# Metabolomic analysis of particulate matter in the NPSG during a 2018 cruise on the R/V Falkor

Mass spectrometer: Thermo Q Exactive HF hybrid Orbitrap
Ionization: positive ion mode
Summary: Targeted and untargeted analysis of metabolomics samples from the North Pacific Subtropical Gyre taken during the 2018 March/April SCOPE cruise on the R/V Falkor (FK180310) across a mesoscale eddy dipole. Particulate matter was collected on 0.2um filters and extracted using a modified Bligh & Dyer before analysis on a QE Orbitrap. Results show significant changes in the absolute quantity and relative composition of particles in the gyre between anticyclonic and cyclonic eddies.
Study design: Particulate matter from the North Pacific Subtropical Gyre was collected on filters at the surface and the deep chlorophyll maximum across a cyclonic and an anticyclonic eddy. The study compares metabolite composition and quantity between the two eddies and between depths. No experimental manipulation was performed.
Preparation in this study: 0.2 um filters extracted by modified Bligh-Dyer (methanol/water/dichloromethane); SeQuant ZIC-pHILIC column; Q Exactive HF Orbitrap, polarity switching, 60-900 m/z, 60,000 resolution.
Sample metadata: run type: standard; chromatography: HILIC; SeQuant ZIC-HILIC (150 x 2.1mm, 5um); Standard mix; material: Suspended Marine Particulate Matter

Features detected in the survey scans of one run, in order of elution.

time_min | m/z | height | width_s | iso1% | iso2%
14.50 | 239.164 | 3.2e4 | 37 | - | -
14.50 | 346.222 | 2.9e4 | 13 | - | -
14.50 | 299.149 | 2.7e4 | 11 | - | -
14.52 | 292.139 | 3.2e4 | 8 | - | -
14.52 | 396.037 | 3.1e4 | 15 | - | -
14.53 | 199.169 | 3.9e4 | 69 | - | -
14.53 | 273.133 | 3.6e4 | 20 | - | -
14.53 | 93.041 | 3.5e4 | 26 | - | -
14.53 | 278.212 | 3.4e4 | 25 | - | -
14.53 | 212.212 | 3.4e4 | 47 | - | -
14.53 | 198.040 | 3.3e4 | 12 | - | -
14.53 | 149.133 | 3.3e4 | 11 | - | -
14.53 | 341.196 | 3.1e4 | 8 | - | -
14.55 | 273.003 | 6.1e4 | 11 | - | -
14.55 | 100.040 | 3.4e4 | 15 | - | -
14.55 | 128.107 | 2.8e4 | 9 | - | -
14.57 | 95.049 | 8.8e4 | 5 | - | -
14.57 | 99.532 | 5.8e4 | 21 | - | -
14.57 | 83.050 | 3.9e4 | 28 | - | -
14.58 | 73.065 | 3.7e4 | 47 | - | -
14.58 | 502.915 | 3.3e4 | 8 | - | -
14.60 | 222.149 | 3.5e4 | 26 | - | -
14.60 | 151.123 | 2.8e4 | 14 | - | -
14.61 | 98.978 | 5.3e4 | 46 | - | -
14.61 | 105.066 | 4.6e4 | 33 | - | -
14.61 | 83.039 | 4.5e4 | 34 | - | -
14.61 | 220.118 | 3.6e4 | 21 | - | -
14.61 | 173.117 | 3.5e4 | 28 | - | -
14.61 | 315.180 | 3.4e4 | 10 | - | -
14.61 | 83.086 | 3.3e4 | 18 | - | -
14.61 | 99.092 | 2.6e4 | 5 | - | -
14.61 | 259.118 | 2.6e4 | 6 | - | -
14.63 | 261.133 | 2.8e4 | 10 | - | -
14.64 | 217.006 | 4.9e4 | 341 | - | -
14.64 | 167.071 | 4.2e4 | 25 | - | -
14.64 | 112.084 | 3.7e4 | 24 | - | -
14.66 | 95.049 | 9.2e4 | 5 | - | -
14.66 | 284.295 | 4.9e4 | 224 | - | -
14.66 | 290.269 | 3.7e4 | 15 | - | -
14.66 | 241.107 | 3.7e4 | 75 | - | -
14.66 | 161.133 | 3.0e4 | 9 | - | -
14.67 | 228.069 | 1.1e5 | 5 | - | -
14.67 | 73.077 | 1.1e5 | 5 | - | -
14.67 | 140.082 | 8.0e4 | 18 | - | -
14.67 | 131.082 | 7.7e4 | 6 | - | -
14.67 | 126.103 | 7.6e4 | 17 | - | -
14.67 | 112.087 | 7.4e4 | 28 | - | -
14.67 | 128.082 | 7.2e4 | 15 | - | -
14.67 | 103.051 | 7.1e4 | 44 | - | -
14.67 | 130.098 | 6.9e4 | 15 | - | -
14.67 | 152.082 | 5.6e4 | 205 | - | -
14.67 | 85.077 | 5.4e4 | 38 | - | -
14.67 | 117.103 | 5.0e4 | 135 | - | -
14.67 | 129.066 | 4.8e4 | 42 | - | -
14.67 | 179.143 | 4.8e4 | 46 | - | -
14.67 | 80.980 | 4.6e4 | 18 | - | -
14.67 | 143.082 | 4.4e4 | 22 | - | -
14.67 | 113.096 | 4.2e4 | 24 | - | -
14.67 | 212.938 | 3.9e4 | 19 | - | -
14.67 | 245.138 | 3.7e4 | 14 | - | -
14.67 | 411.989 | 3.7e4 | 11 | - | -
14.67 | 122.968 | 3.6e4 | 8 | - | -
14.67 | 269.175 | 3.5e4 | 33 | - | -
14.67 | 302.196 | 3.4e4 | 37 | - | -
14.67 | 138.066 | 3.3e4 | 10 | - | -
14.67 | 196.097 | 3.1e4 | 9 | - | -
14.70 | 142.123 | 3.5e4 | 22 | - | -
14.72 | 104.082 | 7.4e4 | 62 | - | -
14.72 | 93.041 | 3.3e4 | 15 | - | -
14.73 | 165.064 | 6.4e4 | 5 | - | -
14.75 | 143.055 | 8.6e4 | 175 | - | -
14.75 | 225.149 | 4.1e4 | 24 | - | -
14.75 | 222.170 | 3.2e4 | 18 | - | -
14.75 | 102.055 | 3.1e4 | 16 | - | -
14.75 | 243.207 | 2.7e4 | 5 | - | -
14.76 | 95.050 | 8.2e4 | 37 | - | -
14.76 | 137.060 | 3.6e4 | 17 | - | -
14.76 | 364.197 | 2.8e4 | 12 | - | -
14.78 | 233.981 | 6.1e4 | 121 | - | -
14.78 | 502.915 | 4.5e4 | 132 | - | -
14.79 | 180.102 | 4.0e4 | 49 | - | -
14.79 | 100.087 | 3.5e4 | 54 | - | -
14.79 | 72.045 | 2.7e4 | 12 | - | -
14.81 | 172.097 | 4.1e4 | 124 | - | -
14.81 | 496.917 | 3.5e4 | 37 | - | -
14.81 | 173.117 | 3.4e4 | 10 | - | -
14.81 | 227.268 | 3.2e4 | 7 | - | -
14.81 | 340.348 | 3.2e4 | 16 | - | -
14.81 | 140.067 | 3.0e4 | 8 | - | -
14.81 | 523.896 | 2.8e4 | 7 | - | -
14.82 | 119.090 | 5.7e4 | 676 | - | -
14.82 | 64.016 | 4.9e4 | 54 | - | -
14.82 | 99.092 | 3.5e4 | 9 | - | -
14.82 | 193.002 | 3.3e4 | 9 | - | -
14.84 | 163.133 | 4.5e4 | 132 | - | -
14.84 | 147.117 | 3.3e4 | 40 | - | -
14.84 | 267.976 | 3.2e4 | 23 | - | -
14.84 | 202.108 | 3.2e4 | 10 | - | -
14.84 | 605.892 | 3.0e4 | 5 | - | -
14.84 | 420.259 | 2.9e4 | 12 | - | -
14.85 | 152.057 | 3.6e4 | 19 | - | -
14.85 | 172.153 | 3.3e4 | 6 | - | -
14.85 | 273.133 | 3.2e4 | 15 | - | -
14.85 | 280.176 | 3.2e4 | 8 | - | -
14.85 | 499.951 | 3.0e4 | 6 | - | -
14.85 | 353.981 | 2.9e4 | 8 | - | -
14.85 | 153.077 | 2.9e4 | 7 | - | -
14.87 | 542.940 | 3.0e4 | 16 | - | -
14.87 | 341.196 | 2.9e4 | 15 | - | -
14.87 | 140.107 | 2.8e4 | 9 | - | -
14.88 | 144.138 | 9.1e4 | 36 | - | -
14.88 | 183.036 | 4.0e4 | 9 | - | -
14.88 | 239.164 | 3.7e4 | 33 | - | -
14.88 | 142.086 | 3.7e4 | 43 | - | -
14.88 | 136.076 | 3.6e4 | 66 | - | -
14.88 | 90.055 | 3.1e4 | 8 | - | -
14.88 | 243.207 | 2.8e4 | 11 | - | -
14.90 | 279.001 | 4.9e4 | 126 | - | -
14.90 | 177.091 | 3.4e4 | 54 | - | -
14.90 | 270.166 | 3.2e4 | 5 | - | -
14.90 | 122.689 | 3.2e4 | 10 | - | -
14.90 | 232.191 | 3.2e4 | 7 | - | -
14.90 | 151.123 | 2.8e4 | 11 | - | -
14.91 | 233.149 | 8.9e4 | 17 | - | -
14.91 | 352.196 | 3.3e4 | 21 | - | -
14.91 | 145.934 | 3.1e4 | 20 | - | -
14.93 | 85.065 | 4.3e4 | 108 | - | -
14.93 | 107.050 | 2.9e4 | 10 | - | -
14.95 | 437.997 | 6.0e4 | 111 | - | -
14.95 | 172.133 | 5.1e4 | 355 | - | -
14.95 | 249.185 | 5.0e4 | 8 | - | -
14.95 | 160.097 | 4.7e4 | 174 | - | -
14.95 | 290.269 | 4.4e4 | 11 | - | -
14.95 | 123.394 | 3.1e4 | 9 | - | -
14.96 | 83.050 | 3.5e4 | 41 | - | -
14.96 | 149.082 | 3.4e4 | 22 | - | -
14.98 | 227.269 | 2.9e4 | 6 | - | -
14.99 | 163.033 | 4.7e4 | 29 | - | -
14.99 | 105.066 | 3.5e4 | 15 | - | -
14.99 | 228.019 | 3.2e4 | 9 | - | -
14.99 | 415.981 | 3.1e4 | 5 | - | -
15.01 | 165.064 | 5.0e4 | 10 | - | -
15.01 | 236.953 | 3.8e4 | 20 | - | -
15.02 | 93.041 | 2.8e4 | 5 | - | -
15.04 | 649.883 | 4.0e4 | 57 | - | -
15.04 | 243.016 | 3.6e4 | 36 | - | -
15.04 | 80.980 | 3.6e4 | 14 | - | -
15.04 | 220.118 | 3.5e4 | 21 | - | -
15.05 | 143.003 | 3.3e4 | 9 | - | -
15.05 | 142.123 | 3.1e4 | 15 | - | -
15.07 | 137.060 | 3.7e4 | 10 | - | -
15.08 | 107.050 | 4.0e4 | 5 | - | -
15.08 | 137.984 | 3.5e4 | 95 | - | -
15.08 | 332.207 | 3.4e4 | 25 | - | -
15.08 | 167.093 | 3.1e4 | 5 | - | -
15.08 | 234.185 | 3.1e4 | 8 | - | -
15.08 | 99.092 | 3.0e4 | 9 | - | -
15.10 | 212.938 | 3.8e4 | 47 | - | -
15.10 | 183.032 | 3.5e4 | 34 | - | -
15.11 | 85.077 | 9.3e4 | 5 | - | -
15.11 | 100.040 | 3.7e4 | 20 | - | -
15.11 | 202.180 | 3.3e4 | 25 | - | -
15.11 | 289.984 | 2.9e4 | 5 | - | -
15.11 | 341.196 | 2.8e4 | 8 | - | -
15.14 | 244.191 | 3.0e4 | 16 | - | -
15.14 | 354.978 | 2.8e4 | 13 | - | -
15.16 | 146.081 | 3.4e4 | 37 | - | -
15.16 | 648.885 | 3.3e4 | 15 | - | -
15.16 | 364.197 | 3.2e4 | 13 | - | -
15.16 | 236.953 | 3.0e4 | 8 | - | -
15.17 | 225.149 | 3.7e4 | 33 | - | -
15.17 | 126.103 | 3.5e4 | 24 | - | -
15.17 | 152.057 | 3.1e4 | 25 | - | -
15.17 | 72.045 | 3.1e4 | 12 | - | -
15.17 | 246.134 | 3.0e4 | 8 | - | -
15.19 | 244.155 | 4.3e4 | 223 | - | -
15.19 | 114.055 | 3.2e4 | 21 | - | -
15.20 | 329.964 | 3.7e4 | 49 | - | -
15.20 | 207.018 | 2.8e4 | 17 | - | -
15.20 | 156.991 | 2.7e4 | 20 | - | -
15.22 | 178.986 | 3.5e4 | 18 | - | -
15.23 | 165.064 | 7.0e4 | 47 | - | -
15.23 | 143.070 | 4.2e4 | 62 | - | -
15.23 | 199.169 | 3.1e4 | 10 | - | -
15.25 | 328.978 | 4.0e4 | 33 | - | -
15.25 | 121.065 | 3.7e4 | 20 | - | -
15.25 | 129.066 | 3.1e4 | 43 | - | -
15.25 | 90.055 | 3.0e4 | 29 | - | -
15.26 | 253.180 | 2.7e4 | 7 | - | -
15.28 | 137.056 | 5.3e4 | 98 | - | -
15.28 | 187.144 | 4.1e4 | 36 | - | -
15.29 | 130.098 | 3.1e4 | 18 | - | -
15.29 | 231.123 | 2.8e4 | 7 | - | -
15.31 | 341.196 | 3.3e4 | 6 | - | -
15.31 | 140.067 | 3.1e4 | 12 | - | -
15.31 | 89.080 | 2.7e4 | 8 | - | -
15.32 | 154.948 | 4.0e4 | 89 | - | -
15.32 | 227.269 | 2.9e4 | 14 | - | -
15.34 | 196.961 | 4.0e4 | 6 | - | -
15.34 | 96.056 | 2.7e4 | 14 | - | -
15.34 | 289.984 | 2.7e4 | 10 | - | -
15.37 | 95.050 | 8.2e4 | 7 | - | -
15.37 | 128.107 | 4.1e4 | 21 | - | -
15.37 | 234.185 | 3.6e4 | 19 | - | -
15.37 | 269.175 | 3.5e4 | 37 | - | -
15.37 | 168.102 | 3.1e4 | 12 | - | -
15.39 | 83.086 | 3.3e4 | 27 | - | -
15.39 | 243.207 | 3.0e4 | 7 | - | -
15.40 | 167.071 | 3.4e4 | 7 | - | -
15.40 | 149.082 | 3.2e4 | 14 | - | -
15.40 | 364.196 | 3.2e4 | 11 | - | -
15.40 | 245.139 | 2.9e4 | 9 | - | -
15.42 | 108.081 | 3.0e4 | 42 | - | -
15.42 | 119.126 | 2.9e4 | 8 | - | -
15.43 | 253.180 | 3.7e4 | 7 | - | -
15.43 | 496.917 | 3.6e4 | 23 | - | -
15.43 | 85.077 | 3.3e4 | 10 | - | -
15.43 | 243.017 | 3.0e4 | 17 | - | -
15.43 | 352.196 | 3.0e4 | 5 | - | -
15.43 | 172.153 | 2.8e4 | 6 | - | -
15.46 | 98.069 | 3.1e4 | 16 | - | -
15.46 | 138.066 | 3.0e4 | 9 | - | -
15.46 | 151.123 | 2.6e4 | 4 | - | -
15.48 | 95.050 | 9.4e4 | 9 | - | -
15.48 | 123.394 | 3.5e4 | 48 | - | -
15.48 | 210.113 | 3.0e4 | 8 | - | -
15.49 | 192.954 | 3.3e4 | 15 | - | -
15.51 | 122.689 | 4.1e4 | 55 | - | -
15.51 | 137.060 | 3.8e4 | 68 | - | -
15.51 | 153.127 | 3.6e4 | 17 | - | -
15.51 | 147.117 | 3.0e4 | 12 | - | -
15.52 | 139.988 | 4.9e4 | 94 | - | -
15.52 | 193.002 | 3.7e4 | 61 | - | -
15.52 | 114.055 | 3.2e4 | 31 | - | -
15.54 | 207.018 | 2.9e4 | 21 | - | -
15.55 | 142.048 | 4.5e4 | 56 | - | -
15.55 | 542.940 | 4.0e4 | 50 | - | -
15.57 | 232.984 | 5.7e4 | 111 | - | -
15.57 | 222.149 | 3.7e4 | 37 | - | -
15.57 | 196.961 | 3.7e4 | 8 | - | -
15.57 | 85.065 | 3.6e4 | 21 | - | -
15.57 | 273.133 | 3.4e4 | 35 | - | -
15.57 | 135.067 | 2.8e4 | 11 | - | -
15.58 | 163.033 | 4.3e4 | 88 | - | -
15.58 | 121.065 | 3.5e4 | 25 | - | -
15.58 | 123.111 | 3.2e4 | 5 | - | -
15.58 | 222.170 | 3.2e4 | 13 | - | -
15.58 | 187.144 | 3.1e4 | 6 | - | -
15.58 | 302.160 | 3.0e4 | 6 | - | -
15.58 | 352.197 | 2.6e4 | 8 | - | -
15.60 | 647.884 | 3.9e4 | 59 | - | -
15.63 | 496.918 | 4.0e4 | 42 | - | -
15.63 | 171.138 | 3.8e4 | 29 | - | -
15.63 | 179.143 | 3.4e4 | 37 | - | -
15.63 | 80.980 | 3.1e4 | 55 | - | -
15.63 | 85.077 | 3.1e4 | 17 | - | -
15.63 | 139.087 | 3.1e4 | 27 | - | -
15.63 | 320.170 | 3.0e4 | 27 | - | -
15.63 | 207.073 | 3.0e4 | 12 | - | -
15.63 | 72.045 | 2.8e4 | 15 | - | -
15.63 | 191.957 | 2.8e4 | 6 | - | -
15.66 | 180.102 | 4.0e4 | 53 | - | -
15.66 | 178.986 | 3.4e4 | 27 | - | -
15.66 | 131.082 | 2.9e4 | 7 | - | -
15.68 | 142.086 | 3.8e4 | 45 | - | -
15.68 | 152.082 | 3.5e4 | 16 | - | -
15.68 | 129.066 | 2.8e4 | 8 | - | -
15.71 | 278.212 | 3.5e4 | 59 | - | -
15.72 | 171.138 | 3.3e4 | 8 | - | -
15.72 | 98.097 | 3.2e4 | 28 | - | -
15.74 | 454.961 | 4.5e4 | 128 | - | -
15.74 | 105.066 | 3.1e4 | 44 | - | -
15.74 | 93.041 | 3.0e4 | 10 | - | -
15.74 | 187.144 | 2.9e4 | 8 | - | -
15.74 | 292.139 | 2.9e4 | 8 | - | -
15.75 | 142.123 | 3.7e4 | 111 | - | -
15.75 | 157.122 | 3.3e4 | 9 | - | -
15.75 | 99.092 | 3.2e4 | 22 | - | -
15.75 | 126.103 | 3.0e4 | 22 | - | -
15.77 | 95.050 | 8.6e4 | 21 | - | -
15.77 | 107.050 | 2.9e4 | 21 | - | -
15.77 | 149.082 | 2.8e4 | 10 | - | -
15.78 | 202.180 | 3.4e4 | 34 | - | -
15.80 | 167.071 | 4.0e4 | 21 | - | -
15.80 | 354.978 | 3.5e4 | 18 | - | -
15.80 | 267.977 | 3.0e4 | 21 | - | -
15.81 | 163.133 | 4.3e4 | 122 | - | -
15.81 | 290.269 | 3.8e4 | 41 | - | -
15.81 | 169.134 | 3.7e4 | 17 | - | -
15.81 | 100.087 | 3.5e4 | 34 | - | -
15.81 | 229.107 | 2.8e4 | 26 | - | -
15.81 | 179.143 | 2.7e4 | 9 | - | -
15.83 | 132.066 | 3.1e4 | 6 | - | -
15.83 | 140.107 | 3.0e4 | 23 | - | -
15.83 | 131.082 | 3.0e4 | 12 | - | -
15.83 | 302.160 | 2.9e4 | 6 | - | -
15.84 | 112.084 | 3.1e4 | 43 | - | -
15.86 | 246.134 | 4.0e4 | 27 | - | -
15.86 | 285.030 | 3.5e4 | 15 | - | -
15.86 | 153.127 | 3.3e4 | 28 | - | -
15.86 | 280.176 | 3.1e4 | 11 | - | -
15.86 | 253.180 | 2.9e4 | 13 | - | -
15.86 | 251.128 | 2.7e4 | 5 | - | -
15.86 | 294.191 | 2.6e4 | 10 | - | -
15.87 | 83.039 | 4.1e4 | 41 | - | -
15.87 | 499.952 | 3.4e4 | 53 | - | -
15.87 | 177.091 | 3.3e4 | 38 | - | -
15.87 | 173.117 | 3.2e4 | 7 | - | -
15.87 | 152.057 | 3.2e4 | 9 | - | -
15.87 | 198.149 | 2.9e4 | 21 | - | -
15.87 | 191.107 | 2.8e4 | 9 | - | -
15.87 | 219.989 | 2.7e4 | 14 | - | -
15.89 | 329.964 | 3.6e4 | 83 | - | -
15.90 | 258.134 | 4.8e4 | 146 | - | -
15.90 | 500.949 | 3.5e4 | 47 | - | -
15.90 | 72.045 | 2.6e4 | 6 | - | -
15.92 | 151.035 | 4.9e4 | 44 | - | -
15.92 | 212.938 | 3.7e4 | 8 | - | -
15.92 | 128.107 | 3.5e4 | 21 | - | -
15.92 | 142.035 | 2.7e4 | 12 | - | -
15.93 | 185.154 | 4.1e4 | 127 | - | -
15.93 | 328.978 | 3.7e4 | 63 | - | -
15.93 | 178.986 | 3.6e4 | 8 | - | -
15.93 | 346.223 | 2.9e4 | 12 | - | -
15.93 | 196.961 | 2.8e4 | 15 | - | -
15.95 | 146.081 | 3.5e4 | 19 | - | -
15.95 | 302.196 | 3.2e4 | 5 | - | -
15.95 | 239.164 | 2.9e4 | 59 | - | -
15.95 | 184.181 | 2.8e4 | 12 | - | -
15.96 | 73.065 | 3.5e4 | 73 | - | -
15.96 | 114.055 | 2.7e4 | 9 | - | -
15.98 | 95.049 | 8.4e4 | 7 | - | -
15.98 | 503.912 | 4.5e4 | 276 | - | -
15.98 | 302.160 | 2.8e4 | 7 | - | -
16.00 | 141.139 | 4.2e4 | 217 | - | -
16.00 | 243.017 | 3.4e4 | 55 | - | -
16.01 | 98.097 | 3.1e4 | 5 | - | -
16.01 | 105.034 | 2.7e4 | 7 | - | -
16.03 | 523.896 | 3.7e4 | 35 | - | -
16.03 | 228.123 | 3.7e4 | 69 | - | -
16.03 | 222.170 | 3.4e4 | 28 | - | -
16.03 | 145.934 | 3.3e4 | 14 | - | -
16.03 | 128.082 | 3.1e4 | 12 | - | -
16.03 | 269.175 | 3.1e4 | 31 | - | -
16.03 | 112.084 | 3.1e4 | 10 | - | -
16.03 | 140.107 | 2.8e4 | 9 | - | -
16.04 | 398.968 | 4.3e4 | 64 | - | -
16.04 | 332.207 | 3.0e4 | 15 | - | -
16.06 | 106.038 | 3.8e4 | 72 | - | -
16.06 | 98.069 | 3.5e4 | 102 | - | -
16.06 | 542.940 | 3.5e4 | 24 | - | -
16.06 | 341.196 | 2.8e4 | 6 | - | -
16.06 | 364.196 | 2.7e4 | 17 | - | -
16.07 | 183.036 | 3.2e4 | 14 | - | -
16.07 | 273.133 | 2.7e4 | 6 | - | -
16.09 | 249.185 | 4.0e4 | 63 | - | -
16.09 | 72.045 | 3.1e4 | 19 | - | -
16.10 | 95.050 | 8.2e4 | 6 | - | -
16.10 | 105.066 | 3.1e4 | 16 | - | -
16.10 | 267.977 | 3.0e4 | 11 | - | -
16.12 | 197.995 | 3.0e4 | 6 | - | -
16.12 | 245.139 | 2.7e4 | 9 | - | -
16.15 | 648.886 | 3.6e4 | 27 | - | -
16.16 | 647.883 | 3.4e4 | 9 | - | -
16.16 | 193.002 | 2.8e4 | 9 | - | -
16.18 | 108.081 | 3.4e4 | 5 | - | -
16.18 | 145.934 | 3.3e4 | 5 | - | -
16.21 | 100.040 | 3.6e4 | 48 | - | -
16.22 | 95.050 | 1.1e5 | 7 | - | -
16.22 | 416.978 | 3.7e4 | 6 | - | -
16.22 | 273.133 | 2.8e4 | 7 | - | -
16.22 | 191.957 | 2.8e4 | 12 | - | -
16.22 | 83.086 | 2.7e4 | 11 | - | -
16.24 | 244.191 | 4.2e4 | 142 | - | -
16.24 | 152.107 | 3.3e4 | 59 | - | -
16.24 | 110.105 | 2.6e4 | 8 | - | -
16.25 | 103.956 | 1.2e5 | 777 | - | -
16.25 | 169.134 | 4.6e4 | 135 | - | -
16.25 | 163.112 | 3.9e4 | 166 | - | -
16.25 | 152.057 | 3.0e4 | 15 | - | -
16.27 | 95.050 | 1.2e5 | 19 | - | -
16.27 | 649.883 | 3.6e4 | 37 | - | -
16.27 | 198.040 | 3.4e4 | 9 | - | -
16.27 | 290.196 | 3.2e4 | 16 | - | -
16.27 | 212.938 | 3.2e4 | 24 | - | -
16.27 | 149.133 | 2.8e4 | 16 | - | -
16.28 | 179.143 | 4.3e4 | 173 | - | -
16.28 | 85.065 | 4.3e4 | 116 | - | -
16.28 | 241.107 | 4.2e4 | 59 | - | -
16.28 | 98.097 | 4.0e4 | 27 | - | -
16.28 | 118.986 | 3.9e4 | 9 | - | -
16.28 | 220.118 | 3.2e4 | 27 | - | -
16.28 | 177.091 | 3.0e4 | 23 | - | -
16.28 | 138.066 | 3.0e4 | 23 | - | -
16.28 | 114.055 | 2.9e4 | 9 | - | -
16.30 | 192.954 | 3.4e4 | 56 | - | -
16.30 | 132.066 | 3.1e4 | 13 | - | -
16.36 | 225.148 | 3.1e4 | 21 | - | -
16.36 | 183.032 | 2.8e4 | 12 | - | -
16.38 | 143.070 | 4.2e4 | 115 | - | -
